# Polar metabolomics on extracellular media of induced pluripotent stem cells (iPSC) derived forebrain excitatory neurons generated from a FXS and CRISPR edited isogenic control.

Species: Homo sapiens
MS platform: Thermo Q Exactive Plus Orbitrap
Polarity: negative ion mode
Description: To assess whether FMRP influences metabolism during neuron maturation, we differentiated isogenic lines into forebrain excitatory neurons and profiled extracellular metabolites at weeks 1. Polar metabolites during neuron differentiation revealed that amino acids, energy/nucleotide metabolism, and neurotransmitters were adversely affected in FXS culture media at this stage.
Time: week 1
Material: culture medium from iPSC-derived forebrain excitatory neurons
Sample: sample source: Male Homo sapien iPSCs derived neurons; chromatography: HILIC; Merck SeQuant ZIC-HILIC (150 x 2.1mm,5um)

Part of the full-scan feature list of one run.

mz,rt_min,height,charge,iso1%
120.056,10.53,4.2e5,1,6
136.051,10.53,4.0e5,1,5
92.024,10.53,3.9e5,-,-
82.028,10.53,2.8e5,-,-
166.053,10.55,4.8e5,-,-
90.970,10.62,3.4e5,-,-
126.935,10.72,2.8e5,-,-
130.086,10.80,2.9e6,-,-
96.959,10.82,1.8e6,-,-
76.969,10.84,4.0e5,-,-
118.941,10.87,3.5e5,-,-
254.991,10.87,7.7e5,1,7
130.086,10.89,2.6e6,-,-
132.056,10.89,8.0e5,-,-
80.964,10.89,3.3e5,-,-
174.937,10.92,9.5e5,-,-
118.040,10.92,3.6e5,1,8
89.023,10.94,5.9e5,-,-
336.859,10.94,3.1e5,-,-
96.955,10.94,2.6e5,-,-
96.959,10.99,4.4e7,1,0
194.927,10.99,1.2e7,1,0
97.958,10.99,3.6e5,-,-
216.909,11.01,1.3e6,-,-
130.086,11.04,3.0e6,-,-
89.023,11.04,6.3e5,-,-
126.935,11.04,3.4e5,-,-
134.046,11.04,3.1e5,-,-
132.056,11.06,9.2e5,-,-
109.039,11.06,9.1e5,-,-
118.040,11.06,4.5e5,1,8
130.040,11.06,4.0e5,1,9
136.051,11.06,3.9e5,-,-
90.008,11.06,3.6e5,-,-
191.019,11.14,4.1e5,-,-
89.023,11.16,5.8e5,-,-
118.040,11.16,3.1e5,1,6
76.969,11.21,4.2e5,-,-
89.023,11.26,5.6e5,-,-
166.053,11.31,4.4e5,-,-
120.056,11.33,3.2e5,-,-
90.970,11.36,3.6e5,-,-
126.935,11.36,2.9e5,-,-
130.086,11.38,2.3e6,-,-
166.053,11.38,4.9e5,-,-
132.056,11.43,8.3e5,-,-
76.969,11.43,4.4e5,-,-
109.040,11.45,8.9e5,-,-
118.040,11.45,3.8e5,1,8
136.051,11.45,3.5e5,-,-
130.040,11.45,3.1e5,1,7
90.970,11.48,3.5e5,-,-
166.053,11.50,4.8e5,-,-
89.023,11.53,5.1e5,-,-
118.040,11.62,2.8e5,-,-
89.023,11.67,5.0e5,1,4
109.039,11.69,6.0e5,-,-
132.056,11.69,6.0e5,-,-
166.053,11.72,5.0e5,-,-
126.935,11.72,3.1e5,-,-
76.969,11.74,4.3e5,-,-
118.040,11.84,3.3e5,-,-
148.051,11.86,3.8e5,-,-
136.051,11.86,2.9e5,-,-
130.086,11.89,2.5e6,-,-
89.023,11.89,5.9e5,-,-
132.056,11.94,7.6e5,-,-
118.040,11.94,4.0e5,-,-
76.969,11.94,4.0e5,-,-
90.008,11.94,3.0e5,-,-
90.970,11.96,3.7e5,-,-
134.046,11.96,2.8e5,-,-
240.871,11.98,4.0e5,-,-
234.872,11.98,2.7e5,-,-
116.927,12.01,3.7e5,-,-
237.871,12.01,2.8e5,-,-
136.051,12.03,3.3e5,-,-
238.870,12.03,2.9e5,-,-
126.935,12.03,2.8e5,-,-
132.056,12.11,9.2e5,-,-
109.039,12.13,8.7e5,-,-
122.035,12.13,4.4e5,-,-
89.023,12.15,5.5e5,1,4
76.969,12.15,4.3e5,-,-
126.935,12.15,3.2e5,-,-
132.056,12.18,7.5e5,-,-
90.970,12.20,3.5e5,-,-
166.053,12.23,4.8e5,-,-
76.969,12.25,3.9e5,-,-
132.056,12.32,8.0e5,-,-
118.040,12.32,3.7e5,-,-
90.008,12.32,3.1e5,-,-
134.046,12.32,2.8e5,-,-
76.969,12.37,4.1e5,-,-
89.023,12.40,5.0e5,-,-
170.942,12.42,3.5e5,-,-
90.970,12.42,3.5e5,-,-
109.039,12.47,8.7e5,-,-
132.056,12.49,8.3e5,-,-
76.969,12.49,4.0e5,-,-
92.024,12.49,3.0e5,-,-
148.051,12.52,4.4e5,1,7
136.051,12.52,3.5e5,-,-
89.023,12.57,5.5e5,-,-
136.051,12.61,2.6e5,-,-
145.097,12.64,5.1e6,1,7
154.061,12.64,7.4e5,1,8
132.056,12.64,6.7e5,-,-
313.186,12.64,3.3e5,-,-
172.957,12.64,3.0e5,-,-
169.097,12.64,2.8e5,-,-
130.086,12.71,2.4e6,-,-
109.039,12.73,9.1e5,-,-
90.970,12.81,3.5e5,-,-
136.051,12.85,2.8e5,-,-
109.039,12.93,8.7e5,-,-
132.056,12.93,8.2e5,-,-
89.023,12.93,5.1e5,-,-
136.051,12.93,4.0e5,-,-
90.970,12.93,3.4e5,-,-
126.935,13.05,3.4e5,-,-
136.051,13.05,3.3e5,-,-
80.964,13.05,3.2e5,-,-
134.046,13.05,3.0e5,-,-
76.969,13.12,3.8e5,-,-
108.019,13.12,3.2e5,-,-
132.056,13.14,1.0e6,-,-
118.040,13.14,5.1e5,-,-
173.104,13.17,4.3e6,-,-
369.198,13.17,2.9e5,-,-
131.081,13.19,1.1e6,-,-
195.086,13.19,3.4e5,-,-
174.107,13.22,2.7e5,-,-
130.086,13.24,2.3e6,-,-
89.023,13.24,5.3e5,-,-
148.051,13.29,6.8e5,-,-
122.035,13.29,6.7e5,-,-
136.051,13.29,5.0e5,-,-
92.024,13.29,4.7e5,-,-
118.040,13.29,4.3e5,-,-
109.040,13.31,1.2e6,-,-
132.056,13.31,9.8e5,-,-
98.023,13.31,2.6e5,-,-
90.970,13.43,3.5e5,-,-
76.969,13.53,3.8e5,-,-
130.086,13.55,2.1e6,-,-
132.056,13.58,8.8e5,-,-
89.023,13.58,5.4e5,-,-
118.040,13.58,3.1e5,-,-
126.935,13.60,3.0e5,-,-
90.970,13.63,3.5e5,-,-
117.927,13.70,2.6e5,-,-
166.053,13.72,4.7e5,-,-
76.969,13.75,3.6e5,-,-
89.023,13.77,5.2e5,-,-
126.935,13.77,3.0e5,-,-
109.040,13.80,1.0e6,-,-
136.051,13.82,3.8e5,-,-
132.056,13.92,6.4e5,-,-
117.927,13.96,3.2e5,-,-
136.051,14.01,4.1e5,-,-
130.086,14.04,1.9e6,-,-
109.039,14.09,1.1e6,-,-
90.970,14.09,3.8e5,-,-
76.969,14.09,3.5e5,-,-
134.046,14.09,3.0e5,-,-
132.056,14.11,1.0e6,-,-
122.035,14.11,5.7e5,-,-
117.927,14.13,4.0e5,-,-
89.023,14.21,5.1e5,-,-
90.970,14.28,3.7e5,-,-
76.969,14.28,3.4e5,-,-
114.055,14.33,1.6e6,-,-
117.927,14.38,5.2e5,-,-
118.040,14.38,4.5e5,1,9
92.024,14.38,4.4e5,-,-
132.056,14.40,1.1e6,-,-
122.035,14.40,7.3e5,-,-
136.051,14.40,5.1e5,1,7
98.023,14.40,2.8e5,-,-
130.086,14.45,1.9e6,-,-
116.071,14.45,1.2e6,-,-
76.969,14.45,3.1e5,-,-
90.970,14.50,4.2e5,-,-
134.046,14.52,2.9e5,-,-
117.927,14.55,5.4e5,-,-
136.051,14.62,4.4e5,-,-
117.927,14.69,5.8e5,-,-
132.056,14.72,1.4e6,-,-
118.040,14.72,5.9e5,-,-
92.024,14.72,3.9e5,-,-
126.935,14.74,3.4e5,-,-
90.970,14.76,4.1e5,-,-
134.046,14.76,3.4e5,-,-
106.040,14.79,5.7e6,-,-
109.040,14.79,1.9e6,-,-
122.035,14.79,9.8e5,-,-
91.029,14.79,8.4e5,-,-
136.051,14.79,7.9e5,1,6
108.019,14.79,5.3e5,-,-
